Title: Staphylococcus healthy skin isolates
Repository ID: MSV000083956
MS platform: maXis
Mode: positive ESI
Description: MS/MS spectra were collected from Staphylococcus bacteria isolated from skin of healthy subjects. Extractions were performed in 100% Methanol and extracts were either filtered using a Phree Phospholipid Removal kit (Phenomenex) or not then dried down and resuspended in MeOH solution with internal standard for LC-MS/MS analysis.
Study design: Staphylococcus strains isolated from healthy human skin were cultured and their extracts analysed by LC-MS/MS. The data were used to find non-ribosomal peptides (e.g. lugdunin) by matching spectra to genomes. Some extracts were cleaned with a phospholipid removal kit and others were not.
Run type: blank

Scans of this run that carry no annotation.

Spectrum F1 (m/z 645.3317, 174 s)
645.3335, 100 / 627.3013, 13 / 510.2285, 16 / 453.2276, 14 / 425.2188, 22
358.1457, 17 / 343.1971, 21 / 342.1292, 12 / 340.1286, 38 / 340.0760, 11
327.1846, 15 / 302.1499, 13 / 289.1860, 9 / 273.1546, 10 / 267.0988, 15
246.1209, 16 / 227.0984, 16 / 217.1395, 44 / 216.0409, 9 / 209.0966, 10
143.1244, 14 / 104.0552, 18

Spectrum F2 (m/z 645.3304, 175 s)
453.2148, 48 / 448.2341, 49 / 408.2100, 65 / 376.1687, 48 / 343.1880, 60
342.1302, 46 / 340.1267, 100 / 274.1354, 48 / 268.1731, 56 / 247.1347, 58
245.1070, 47 / 231.1190, 52 / 230.1288, 50 / 229.1287, 71 / 227.1042, 67
224.0018, 53 / 217.1074, 47 / 212.1408, 53 / 211.0888, 57 / 181.1025, 47
169.0915, 53 / 106.0504, 68

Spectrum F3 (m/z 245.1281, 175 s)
243.2549, 75 / 203.0353, 100 / 186.1425, 56 / 86.0933, 59

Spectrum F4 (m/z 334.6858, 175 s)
331.2200, 15 / 248.1272, 11 / 244.0018, 15 / 230.1550, 17 / 229.1580, 23
229.1238, 24 / 227.1812, 16 / 226.1469, 14 / 217.1293, 15 / 215.1354, 12
215.0929, 17 / 213.1014, 13 / 212.1046, 20 / 203.0079, 16 / 202.1327, 10
201.1225, 100 / 185.0921, 17 / 182.0914, 11 / 170.0518, 14 / 132.0982, 33
120.0798, 18 / 98.9905, 17

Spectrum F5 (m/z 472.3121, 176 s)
472.3133, 100 / 458.6708, 17 / 427.2936, 18 / 381.1681, 18 / 341.2519, 17
259.0772, 20 / 248.1460, 26 / 246.1464, 85 / 246.1138, 28 / 244.1646, 19
230.1086, 27 / 229.1563, 26 / 228.1527, 20 / 228.1317, 19 / 227.1833, 18
227.1620, 25 / 217.1390, 20 / 212.0823, 26 / 199.1788, 72 / 188.0706, 20
187.0591, 29 / 169.0686, 19

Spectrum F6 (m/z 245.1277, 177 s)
173.1052, 100

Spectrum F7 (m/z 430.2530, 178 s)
399.1799, 16 / 387.1751, 17 / 365.2029, 15 / 337.2267, 17 / 333.1967, 16
250.1503, 16 / 245.1243, 42 / 244.1313, 18 / 243.1385, 15 / 231.1202, 15
231.1050, 16 / 230.1554, 17 / 230.1125, 100 / 224.1379, 16 / 217.1309, 21
217.1111, 16 / 216.1246, 48 / 203.1075, 20 / 195.1187, 16 / 167.0942, 20
164.9951, 18 / 155.0844, 16

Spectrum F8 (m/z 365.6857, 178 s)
360.1875, 19 / 340.1313, 41 / 320.1624, 20 / 254.1086, 21 / 251.1082, 21
245.1675, 21 / 245.1289, 21 / 244.1647, 60 / 236.1277, 23 / 229.1604, 79
217.1498, 19 / 215.1058, 19 / 215.0820, 45 / 196.0995, 24 / 170.0505, 17
169.0922, 18 / 167.1131, 29 / 167.0818, 100 / 152.0652, 19 / 120.0765, 42
104.0426, 21 / 84.0852, 19

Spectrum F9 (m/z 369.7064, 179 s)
367.2065, 5 / 349.2005, 8 / 329.1068, 6 / 310.1869, 5 / 293.1556, 13
275.1508, 5 / 272.1175, 18 / 265.1747, 5 / 254.1115, 10 / 238.1310, 6
237.1089, 6 / 236.0926, 6 / 218.1336, 5 / 169.9977, 5 / 165.1088, 5
159.1091, 5 / 152.0843, 10 / 117.0854, 5 / 116.0719, 100 / 110.0753, 7
110.0516, 5 / 86.1000, 10

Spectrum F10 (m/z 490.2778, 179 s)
472.2727, 12 / 410.1950, 10 / 379.0949, 10 / 376.1781, 14 / 370.2563, 14
345.1609, 10 / 328.2177, 10 / 316.1810, 14 / 283.2019, 15 / 263.1412, 12
256.1727, 10 / 255.1867, 16 / 255.1690, 19 / 245.1359, 14 / 229.1534, 100
227.1653, 11 / 226.1178, 14 / 201.1113, 19 / 197.1384, 12 / 182.0462, 12
133.0853, 11 / 116.0747, 17

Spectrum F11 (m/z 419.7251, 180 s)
399.1954, 8 / 366.2263, 7 / 365.2202, 23 / 342.1758, 4 / 338.2292, 6
337.2285, 14 / 253.1381, 4 / 252.1227, 6 / 245.1288, 11 / 240.1717, 8
231.1151, 22 / 230.1150, 100 / 218.1381, 4 / 217.1346, 13 / 214.0914, 5
213.0884, 14 / 211.1487, 4 / 183.1508, 13 / 155.0837, 4 / 155.0561, 5
147.0800, 5 / 120.0823, 5

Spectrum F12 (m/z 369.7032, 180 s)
313.0739, 11 / 308.1719, 9 / 302.2137, 8 / 297.0972, 8 / 293.1399, 8
277.3217, 11 / 275.1446, 8 / 272.1273, 23 / 269.1755, 14 / 264.1004, 13
259.0124, 8 / 255.1711, 11 / 254.1090, 20 / 250.0805, 11 / 247.1549, 9
218.0903, 11 / 196.9115, 13 / 183.1141, 16 / 130.0723, 11 / 117.0735, 12
116.0727, 100 / 110.0699, 10

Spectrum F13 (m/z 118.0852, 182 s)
118.0864, 100 / 117.0772, 4

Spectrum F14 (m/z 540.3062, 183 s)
538.3090, 4 / 537.2934, 3 / 509.3054, 3 / 426.2550, 4 / 409.2415, 7
408.2639, 3 / 391.2414, 3 / 325.1922, 4 / 316.1845, 21 / 316.1511, 3
308.1876, 7 / 294.1793, 4 / 228.1336, 35 / 217.1437, 4 / 216.1399, 13
215.1387, 100 / 211.1446, 4 / 200.1390, 47 / 195.1158, 4 / 183.1461, 6
183.1096, 4 / 155.1214, 8

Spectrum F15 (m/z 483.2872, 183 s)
440.2640, 14 / 391.2342, 11 / 336.1486, 12 / 316.1833, 25 / 312.1888, 8
308.1943, 14 / 298.1694, 11 / 290.0247, 12 / 260.0685, 10 / 257.0515, 9
230.0809, 8 / 215.1392, 100 / 215.0989, 12 / 211.1484, 16 / 200.1391, 9
195.1153, 8 / 184.1503, 14 / 183.1475, 28 / 166.1129, 9 / 166.0416, 11
154.1054, 10 / 85.0489, 8

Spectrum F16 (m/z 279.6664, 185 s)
264.1432, 10 / 263.1297, 13 / 213.1041, 13 / 205.0914, 17 / 205.0705, 15
199.1273, 16 / 196.1152, 16 / 195.0805, 17 / 171.1422, 24 / 167.1149, 31
166.0868, 11 / 166.0696, 23 / 150.0303, 21 / 149.0292, 22 / 120.0797, 100
120.0529, 14 / 98.0622, 16 / 91.0560, 18

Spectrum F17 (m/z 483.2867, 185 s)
453.0197, 14 / 440.2387, 17 / 440.1667, 16 / 421.8939, 14 / 421.2713, 20
397.0963, 15 / 393.1914, 18 / 381.2496, 16 / 357.1078, 15 / 316.1885, 23
307.0858, 18 / 296.1497, 18 / 253.1068, 18 / 216.1485, 46 / 215.1375, 100
211.1438, 31 / 204.0992, 15 / 199.1028, 16 / 181.0997, 18 / 168.0872, 14
101.0711, 20 / 96.0627, 14

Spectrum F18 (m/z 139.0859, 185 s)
139.0857, 100 / 94.4330, 18

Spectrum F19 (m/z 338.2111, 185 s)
336.0329, 19 / 325.2321, 16 / 325.2077, 19 / 324.2303, 13 / 324.1933, 9
318.0986, 15 / 261.1397, 14 / 259.1301, 19 / 244.1335, 20 / 237.1324, 11
236.1301, 14 / 220.0672, 12 / 216.0632, 19 / 213.1254, 14 / 212.1532, 13
209.1415, 10 / 201.1231, 10 / 185.1503, 17 / 177.0786, 18 / 169.1153, 10
116.0695, 100 / 106.8684, 12

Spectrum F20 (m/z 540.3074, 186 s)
494.2570, 8 / 467.2799, 13 / 444.2456, 7 / 442.4670, 9 / 427.2582, 16
426.7483, 10 / 391.2316, 10 / 316.1831, 20 / 314.1288, 9 / 312.1933, 9
308.2014, 7 / 228.1330, 20 / 216.1456, 15 / 215.1367, 100 / 215.0853, 8
211.1513, 9 / 201.1222, 7 / 200.1404, 48 / 195.1073, 18 / 183.1097, 12
167.0821, 7 / 126.0521, 12

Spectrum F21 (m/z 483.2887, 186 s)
475.2823, 16 / 461.2776, 20 / 438.1565, 13 / 426.2786, 16 / 412.2615, 13
409.2349, 16 / 323.1615, 14 / 316.1751, 52 / 312.1926, 18 / 255.0954, 18
252.1042, 14 / 217.1443, 28 / 216.1297, 28 / 215.1392, 100 / 215.0869, 24
206.1111, 13 / 205.1275, 15 / 185.1567, 14 / 183.1484, 23 / 120.0718, 16
114.0610, 17 / 86.0992, 14

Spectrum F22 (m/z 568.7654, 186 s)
411.1637, 22 / 410.2368, 20 / 373.0929, 23 / 351.1718, 24 / 339.1994, 27
312.1583, 40 / 295.1528, 22 / 284.1246, 33 / 266.1562, 29 / 262.1506, 22
258.1029, 22 / 243.0937, 23 / 230.1152, 100 / 223.1501, 20 / 215.1357, 20
215.0993, 27 / 200.0834, 21 / 187.1125, 41 / 186.1230, 73 / 181.0617, 21
169.0976, 21 / 95.0563, 26

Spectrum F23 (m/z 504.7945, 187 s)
468.2395, 10 / 438.3034, 4 / 357.2228, 4 / 331.1961, 4 / 295.1958, 4
263.1387, 4 / 232.1268, 5 / 231.1204, 10 / 230.1149, 100 / 229.1544, 12
229.1294, 5 / 226.1240, 8 / 225.1242, 4 / 214.1499, 4 / 213.0964, 5
199.1786, 4 / 197.1279, 8 / 184.0926, 4 / 170.1375, 5 / 167.0841, 6
128.1080, 5 / 116.0767, 7

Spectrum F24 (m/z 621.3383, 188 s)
621.3325, 14 / 611.0983, 14 / 552.1699, 15 / 539.9862, 25 / 477.9810, 14
477.9179, 14 / 475.9457, 15 / 393.9532, 25 / 390.1725, 22 / 363.1580, 16
352.9355, 14 / 316.9467, 14 / 308.1879, 15 / 244.1271, 14 / 233.0911, 32
216.1447, 29 / 215.1278, 100 / 203.0614, 14 / 202.1213, 16 / 198.0457, 16
183.0827, 15 / 147.0771, 20

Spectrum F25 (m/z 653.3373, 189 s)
533.3684, 14 / 533.3032, 12 / 501.3396, 12 / 425.2051, 33 / 408.1920, 14
393.1840, 13 / 391.2428, 13 / 329.1730, 16 / 299.1870, 17 / 287.1525, 12
249.1375, 12 / 244.1406, 20 / 243.1428, 17 / 242.1555, 12 / 235.1438, 15
231.1138, 19 / 230.1636, 17 / 230.1186, 51 / 229.1642, 100 / 213.1773, 12
198.1230, 13 / 178.1090, 12

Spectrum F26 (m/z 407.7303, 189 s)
339.1837, 4 / 329.2083, 8 / 311.1984, 5 / 256.1792, 6 / 255.1632, 9
246.1334, 6 / 245.1306, 11 / 244.1296, 100 / 237.1634, 4 / 234.1399, 7
227.1782, 7 / 227.1011, 9 / 213.1613, 6 / 209.1733, 4 / 199.1831, 5
198.1040, 5 / 197.1266, 11 / 185.1638, 6 / 180.1013, 7 / 169.1367, 8
147.0767, 15 / 130.0417, 4

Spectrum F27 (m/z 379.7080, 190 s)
345.1656, 6 / 344.1823, 68 / 342.1796, 8 / 326.1659, 11 / 321.1695, 8
269.1729, 12 / 268.1669, 34 / 247.1249, 9 / 246.1346, 5 / 245.1279, 45
229.1569, 7 / 229.1176, 22 / 227.1053, 35 / 217.1320, 55 / 200.1077, 7
199.1061, 20 / 183.1143, 18 / 172.1077, 6 / 171.1134, 75 / 143.1157, 24
118.0877, 100 / 102.0570, 33

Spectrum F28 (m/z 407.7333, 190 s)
388.2364, 8 / 386.1803, 9 / 352.2208, 7 / 340.2064, 7 / 283.0728, 7
279.1016, 8 / 255.1735, 14 / 247.0377, 6 / 245.1280, 12 / 244.1315, 100
244.0900, 6 / 228.1847, 9 / 227.1805, 14 / 227.0925, 9 / 216.1240, 7
213.1296, 11 / 197.1371, 7 / 197.1042, 6 / 179.1307, 7 / 169.1305, 8
162.0713, 7 / 147.0736, 8

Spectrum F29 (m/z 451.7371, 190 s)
440.2529, 39 / 393.2039, 17 / 350.2216, 19 / 350.1353, 61 / 343.1951, 16
340.2225, 41 / 338.2264, 18 / 309.1379, 17 / 300.1452, 18 / 270.1287, 18
235.1084, 31 / 232.1267, 23 / 231.1261, 21 / 230.1495, 30 / 229.1559, 100
215.1402, 40 / 213.1248, 17 / 212.1012, 23 / 211.1709, 21 / 203.1401, 18
199.0846, 17 / 120.0749, 24

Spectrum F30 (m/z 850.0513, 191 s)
850.0561, 19 / 808.9945, 10 / 808.0156, 100 / 807.8904, 13 / 693.9938, 9
676.0141, 12 / 675.9750, 16 / 675.9361, 11 / 656.9865, 6 / 627.9913, 7
589.1351, 8 / 588.3068, 7 / 563.9696, 11 / 552.0183, 7 / 471.9691, 7
389.9487, 8 / 386.2341, 6 / 319.9207, 7 / 272.1150, 6 / 247.9524, 8
245.1239, 6 / 232.9329, 7
